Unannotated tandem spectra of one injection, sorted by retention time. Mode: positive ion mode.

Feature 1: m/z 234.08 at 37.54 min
112.0739 15
112.0820 7
128.9539 15
144.9936 74
179.1080 7
234.0770 100

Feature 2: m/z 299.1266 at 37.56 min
130.9391 44
153.0141 5
187.0016 100
243.0640 16

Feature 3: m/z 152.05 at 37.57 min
58.0663 15
59.0740 19
63.0056 1
152.0477 100

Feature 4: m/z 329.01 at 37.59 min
98.9849 100
116.9957 4
174.9924 29
176.9900 15

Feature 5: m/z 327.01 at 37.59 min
76.9618 4
98.9849 100
147.0212 5
174.9923 60
237.9741 5
251.0000 25

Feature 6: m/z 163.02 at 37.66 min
105.0342 22
121.0082 5
139.0189 8
163.0185 100

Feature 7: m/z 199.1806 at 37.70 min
69.0709 25
74.0974 100
100.0763 36
111.1176 25
199.1813 75

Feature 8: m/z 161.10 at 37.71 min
105.0703 10
119.0194 15
133.0649 14
161.0966 100

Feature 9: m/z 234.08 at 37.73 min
61.0378 6
69.9129 6
88.0228 8
96.8963 7
112.0740 8
127.1552 6
128.9536 16
144.9933 83
206.2444 6
234.0765 100

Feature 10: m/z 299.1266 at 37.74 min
57.0710 6
130.9391 53
153.0141 7
160.8490 4
187.0016 100
226.9861 4
243.0636 13

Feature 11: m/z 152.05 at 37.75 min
58.0662 16
59.0740 17
99.9290 2
107.0857 2
152.0478 100

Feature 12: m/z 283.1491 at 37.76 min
89.1007 5
114.9619 100
171.0096 7
171.0247 34
227.0871 8
249.2480 6
252.9734 6
265.1293 6

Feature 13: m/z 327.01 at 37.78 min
98.9850 100
174.9928 57
251.0007 21

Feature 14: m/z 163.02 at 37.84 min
105.0341 19
121.0082 5
139.0187 7
163.0185 100

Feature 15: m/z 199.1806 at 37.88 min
69.0709 20
74.0974 100
95.0611 5
100.0765 30
111.1174 26
199.1814 54

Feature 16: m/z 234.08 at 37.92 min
70.0565 8
112.0739 30
128.9535 13
144.9937 100
179.1075 13
234.0765 99

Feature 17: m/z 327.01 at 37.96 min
98.9849 100
174.9927 49
251.0008 18

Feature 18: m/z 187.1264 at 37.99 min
83.0865 15
88.0224 100
130.9391 9
187.1269 88

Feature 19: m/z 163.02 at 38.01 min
63.9513 3
105.0343 16
121.0083 8
121.0167 4
139.0187 8
157.0312 4
163.0186 100

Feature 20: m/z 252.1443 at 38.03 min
59.0502 4
98.9849 60
104.1077 48
157.8050 3
164.1069 4
185.2323 4
225.8957 4
252.1443 100

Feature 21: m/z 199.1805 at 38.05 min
69.0709 22
74.0974 100
100.0764 34
111.1173 31
199.1812 83

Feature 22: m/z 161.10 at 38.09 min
73.8870 5
88.0767 7
119.0197 10
123.9600 6
133.0654 7
146.0734 8
161.0968 100

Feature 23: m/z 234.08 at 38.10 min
57.0710 11
88.0226 10
112.0741 13
128.9542 38
144.9931 85
146.0225 9
191.7806 11
212.8329 10
212.8531 10
234.0773 100

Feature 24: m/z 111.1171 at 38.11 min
55.0552 32
69.0457 6
69.0708 100

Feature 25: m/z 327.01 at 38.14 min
98.9849 100
174.9927 48
251.0001 14
271.0143 5

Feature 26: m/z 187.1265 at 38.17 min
83.0865 12
88.0224 100
130.9393 9
142.0689 5
187.1270 83

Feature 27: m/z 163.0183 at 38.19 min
54.0395 3
91.0960 4
105.0342 15
139.0188 14
145.0070 4
145.0650 4
163.0187 100

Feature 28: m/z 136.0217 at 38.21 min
81.0709 11
84.0755 2
95.0866 5
107.0865 4
136.0221 100

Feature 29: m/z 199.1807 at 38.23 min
69.0709 11
74.0975 100
95.0609 4
100.0765 29
111.1177 19
154.1348 5
199.1814 67

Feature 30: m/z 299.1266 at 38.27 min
57.0711 4
130.9390 43
153.0143 7
187.0017 100
243.0636 14

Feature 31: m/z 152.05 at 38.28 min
51.0627 1
58.0662 20
59.0740 20
107.0859 3
152.0477 100

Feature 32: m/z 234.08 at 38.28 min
88.0222 8
112.0736 12
119.1620 7
128.9541 15
144.9936 78
166.9266 7
179.1066 8
221.9727 8
234.0768 100

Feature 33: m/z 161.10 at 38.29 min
54.9053 6
119.0197 11
133.0655 11
161.0964 100

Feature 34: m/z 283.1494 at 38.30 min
55.0755 5
114.9619 100
171.0248 29
188.8815 6
244.1477 7

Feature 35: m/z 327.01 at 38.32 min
98.9850 100
125.1465 4
174.9929 40
251.0007 17
268.2865 4

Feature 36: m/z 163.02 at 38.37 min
98.0345 4
100.0961 4
105.0343 18
139.0183 7
144.1074 4
163.0186 100

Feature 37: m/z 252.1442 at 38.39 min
59.0502 5
98.9850 62
104.1074 43
132.1022 4
243.8445 4
252.1439 100

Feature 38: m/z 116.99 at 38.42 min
53.0101 5
56.9659 21
58.0662 29
59.0742 37
70.0663 58
71.9528 6
72.0455 7
88.0766 100
98.9761 64
116.9861 61

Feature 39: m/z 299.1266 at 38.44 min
57.0710 5
130.9391 60
153.0138 8
187.0017 100
243.0635 16
286.3096 4

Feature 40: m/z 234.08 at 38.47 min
50.0687 5
88.0226 10
96.0473 6
112.0742 13
118.9104 6
128.9543 10
144.9934 62
179.1067 11
210.0451 7
234.0773 100

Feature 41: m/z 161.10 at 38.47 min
54.0422 5
54.9436 5
56.9358 5
118.8394 6
119.0197 28
133.0654 10
146.8405 6
161.0968 100

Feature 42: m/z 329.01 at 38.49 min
98.9850 100
174.9926 37
176.9895 7
252.9973 16

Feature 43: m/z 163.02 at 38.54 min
61.9796 3
105.0342 19
121.0085 5
139.0187 7
145.0088 4
163.0187 100

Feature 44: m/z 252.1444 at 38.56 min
69.0346 4
98.9850 54
104.1077 44
132.1021 5
252.1442 100

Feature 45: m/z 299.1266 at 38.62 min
57.0710 6
130.9391 56
153.0143 14
154.9649 4
187.0019 100
243.0653 14

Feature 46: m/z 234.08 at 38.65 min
76.8927 7
88.0225 8
91.8590 8
93.1303 7
112.0741 13
124.0069 8
128.9541 41
129.0486 8
144.9935 100
234.0772 99

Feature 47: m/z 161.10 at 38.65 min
71.1024 5
89.9134 5
119.0195 12
133.0654 12
145.9664 5
161.0967 100

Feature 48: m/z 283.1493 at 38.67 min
101.9277 6
114.9619 100
136.1387 7
171.0247 29
227.0870 8

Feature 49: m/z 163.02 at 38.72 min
70.9340 3
75.9469 3
101.9343 4
105.0344 15
105.1379 4
121.0079 5
139.0186 15
163.0187 100

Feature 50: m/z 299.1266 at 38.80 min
57.0709 4
130.9392 42
153.0141 7
187.0018 100
212.8500 4
243.0645 24

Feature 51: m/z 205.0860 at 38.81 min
57.0710 16
116.0536 17
149.0238 100

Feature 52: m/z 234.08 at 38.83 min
103.0090 7
112.0738 8
128.9542 32
144.9935 67
179.1064 8
234.0766 100

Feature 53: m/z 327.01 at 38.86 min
98.9850 100
128.9531 4
174.9929 40
185.2214 5
212.8640 5
231.0388 4
251.0010 13
256.8651 4

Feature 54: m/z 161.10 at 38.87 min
64.0474 6
77.0388 6
119.0197 38
133.0650 25
161.0969 100

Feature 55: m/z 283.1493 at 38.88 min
114.9620 100
171.0246 27

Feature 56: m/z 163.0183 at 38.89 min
104.8904 3
105.0342 19
121.0084 5
139.0184 14
163.0188 100

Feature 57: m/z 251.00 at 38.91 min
59.0502 6
98.9850 100
104.1078 20

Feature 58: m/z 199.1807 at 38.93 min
69.0709 22
74.0974 100
100.0765 39
111.1176 28
199.1817 74

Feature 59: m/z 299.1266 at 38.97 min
57.0708 5
130.9392 40
153.0137 7
187.0019 100
243.0639 15

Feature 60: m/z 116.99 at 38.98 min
56.9659 16
58.0662 27
59.0503 4
59.0741 23
70.0662 35
71.9530 6
72.0456 5
88.0766 100
98.9762 50
116.9867 58

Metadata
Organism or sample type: Burkholderia_sp
Acquired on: Q Exactive
Study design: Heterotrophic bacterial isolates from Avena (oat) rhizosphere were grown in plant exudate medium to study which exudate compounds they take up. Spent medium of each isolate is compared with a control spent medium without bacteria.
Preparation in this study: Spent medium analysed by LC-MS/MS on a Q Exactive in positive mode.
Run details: material: spent medium; method: Q Exactive, positive mode, LC-MS/MS; strain: URHA0054; treatment: bacterial isolate incubation in plant exudates
Study: Avena isolates exudates uptake
Tags: Avena, isolates, exudates, uptake
